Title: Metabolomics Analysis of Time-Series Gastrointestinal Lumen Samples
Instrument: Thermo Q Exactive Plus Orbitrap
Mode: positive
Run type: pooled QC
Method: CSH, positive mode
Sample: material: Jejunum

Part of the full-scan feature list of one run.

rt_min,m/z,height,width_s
6.17,424.898,1.9e5,16
6.18,294.940,3.1e5,17
6.18,548.506,1.6e5,4
6.18,618.548,1.5e5,6
6.19,429.242,7.4e5,24
6.19,214.147,7.2e5,8
6.19,718.637,2.9e5,6
6.19,252.047,1.9e5,11
6.19,196.181,1.7e5,10
6.19,293.249,1.6e5,4
6.19,689.514,5.3e5,4
6.19,352.899,3.1e5,15
6.19,684.559,1.7e5,5
6.19,214.958,1.7e5,4
6.19,213.229,1.6e5,3
6.20,762.604,4.0e5,6
6.20,598.851,1.6e5,14
6.21,704.622,4.7e5,6
6.22,662.576,1.2e6,6
6.22,627.499,3.4e5,4
6.22,420.887,3.2e5,15
6.22,488.875,2.2e5,14
6.22,675.570,1.9e5,5
6.22,534.875,1.8e5,14
6.23,142.004,3.4e5,6
6.23,200.193,1.6e5,18
6.26,568.569,6.0e5,6
6.26,142.997,2.7e5,7
6.26,466.887,2.2e5,14
6.26,498.903,1.7e5,7
6.27,320.257,3.9e5,24
6.27,803.547,3.2e5,13
6.27,816.660,2.5e5,7
6.27,398.899,1.7e5,12
6.27,953.747,1.7e5,3
6.27,278.895,1.6e5,13
6.28,838.642,4.2e5,6
6.28,579.441,3.5e5,4
6.28,472.904,3.4e5,15
6.28,810.602,2.7e5,5
6.28,558.512,2.6e5,4
6.28,586.543,1.6e5,3
6.29,356.911,3.1e5,14
6.30,540.892,3.1e5,15
6.30,217.106,1.7e5,15
6.30,258.151,1.5e5,13
6.31,288.923,6.1e5,17
6.31,804.550,1.6e5,15
6.33,214.068,1.9e5,9
6.33,131.163,7.8e5,34
6.33,613.563,2.3e5,4
6.34,584.527,9.3e5,5
6.34,605.457,7.1e5,4
6.34,142.004,3.9e5,8
6.34,979.762,2.3e5,4
6.34,549.490,1.6e5,4
6.35,1155.976,1.6e5,2
6.36,612.559,4.7e5,5
6.37,832.509,7.0e5,5
6.37,214.106,4.6e5,17
6.37,449.339,3.6e5,9
6.37,436.329,2.9e5,10
6.37,336.252,2.7e5,24
6.37,968.485,2.5e5,5
6.37,822.480,2.4e5,6
6.37,814.636,2.3e5,4
6.37,579.537,2.3e5,4
6.38,569.457,2.4e5,6
6.39,214.149,7.0e5,8
6.39,900.497,4.4e5,5
6.39,688.591,3.3e5,4
6.39,681.488,3.1e5,5
6.39,214.037,2.1e5,6
6.39,416.375,1.7e5,21
6.39,826.491,1.6e5,3
6.40,660.559,6.7e5,4
6.40,566.553,4.1e5,5
6.40,564.501,3.5e5,6
6.40,592.533,3.3e5,6
6.40,236.169,1.9e5,9
6.40,196.181,1.6e5,13
6.41,588.535,4.4e5,5
6.41,1208.010,2.4e5,5
6.42,828.696,2.0e5,4
6.43,608.564,1.9e5,5
6.43,214.034,7.0e5,18
6.44,135.102,5.2e5,30
6.46,660.595,4.3e5,5
6.46,674.611,2.5e5,5
6.46,167.155,1.7e5,16
6.46,611.446,1.6e5,4
6.46,1005.777,2.6e5,7
6.46,683.487,1.8e5,8
6.46,617.529,1.5e5,4
6.47,214.146,6.8e5,8
6.47,142.004,3.9e5,6
6.47,680.622,2.6e5,8
6.47,466.887,1.6e5,7
6.48,640.581,1.6e5,7
6.49,575.505,2.9e5,7
6.49,534.875,1.7e5,4
6.49,694.637,3.1e5,8
6.51,352.899,2.8e5,8
6.51,696.652,1.8e5,4
6.52,1234.021,1.6e5,2
6.53,214.068,2.0e5,7
6.53,214.031,6.7e5,18
6.53,153.139,2.1e5,49
6.53,160.626,1.5e5,5
6.54,678.608,3.3e5,4
6.54,422.328,2.0e5,6
6.54,297.263,1.9e5,4
6.54,660.492,1.7e5,5
6.54,180.160,1.6e5,8
6.55,337.275,7.7e5,4
6.55,339.291,7.4e5,5
6.55,160.375,3.7e5,5
6.55,343.333,2.8e5,45
6.55,677.586,2.7e5,3
6.55,160.380,2.5e5,5
6.55,341.318,2.4e5,37
6.55,350.256,2.1e5,20
6.56,709.501,1.2e6,5
6.56,692.622,1.1e6,4
6.56,663.570,1.0e6,5
6.56,214.075,5.3e5,101
6.56,142.004,4.4e5,3
6.56,650.575,4.4e5,4
6.56,159.137,4.1e5,4
6.56,699.473,3.8e5,5
6.56,777.489,3.0e5,5
6.56,214.110,3.0e5,10
6.56,159.141,2.8e5,4
6.56,304.179,2.2e5,3
6.56,166.144,2.0e5,4
6.56,159.388,2.0e5,4
6.56,835.448,1.9e5,3
6.56,619.531,1.0e6,5
6.56,139.124,8.9e5,18
6.56,845.477,3.4e5,5
6.56,913.465,2.5e5,5
6.57,196.182,1.9e5,4
6.58,214.034,7.7e5,6
6.59,214.106,5.1e5,7
6.59,1031.794,3.7e5,7
6.59,196.181,1.8e5,16
6.59,200.193,1.7e5,12
6.59,214.068,1.7e5,6
6.60,214.103,1.1e6,32
6.61,259.148,6.4e5,210
6.61,852.657,1.8e5,5
6.62,142.004,4.0e5,15
6.62,818.675,2.0e5,4
6.62,577.483,1.9e5,4
6.63,196.162,1.5e5,8
6.64,840.658,3.2e5,4
6.65,610.627,6.7e5,5
6.65,214.030,5.2e5,4
6.65,652.675,5.0e5,5
6.65,587.551,4.6e5,5
6.65,592.533,2.7e5,8
6.65,866.673,1.6e5,5
6.66,565.569,1.2e6,5
6.66,666.690,4.1e5,5
6.66,258.151,1.8e5,15
6.66,211.194,1.6e5,2
6.68,569.435,2.1e5,4
6.68,576.538,1.8e5,4
6.68,548.506,1.6e5,5
6.69,603.499,6.0e5,4
6.69,430.245,2.7e5,16
6.69,619.472,1.6e5,4
6.69,334.237,1.6e5,10
6.69,553.461,1.5e5,4
6.69,530.863,1.8e5,22
6.70,540.892,3.4e5,29
6.70,294.940,3.2e5,29
6.70,214.113,2.0e5,5
6.70,252.047,1.8e5,14
6.72,214.145,5.8e5,8
6.72,429.242,9.6e5,16
6.72,293.249,5.2e5,5
6.72,597.488,4.9e5,9
6.72,620.565,3.7e5,9
6.72,662.576,1.9e5,4
6.72,140.069,1.6e5,7
6.73,139.124,7.4e5,7
6.73,667.530,3.7e5,5
6.73,214.071,2.7e5,16
6.73,662.611,1.8e5,4
6.74,318.242,3.1e5,19
6.74,534.875,2.0e5,24
6.75,214.031,6.6e5,8
6.75,645.489,3.9e5,5
6.75,717.389,2.2e5,4
6.75,624.559,6.2e5,4
6.75,652.591,2.0e5,5
6.76,724.492,3.3e5,5
6.76,679.434,2.4e5,4
6.77,824.661,1.6e5,4
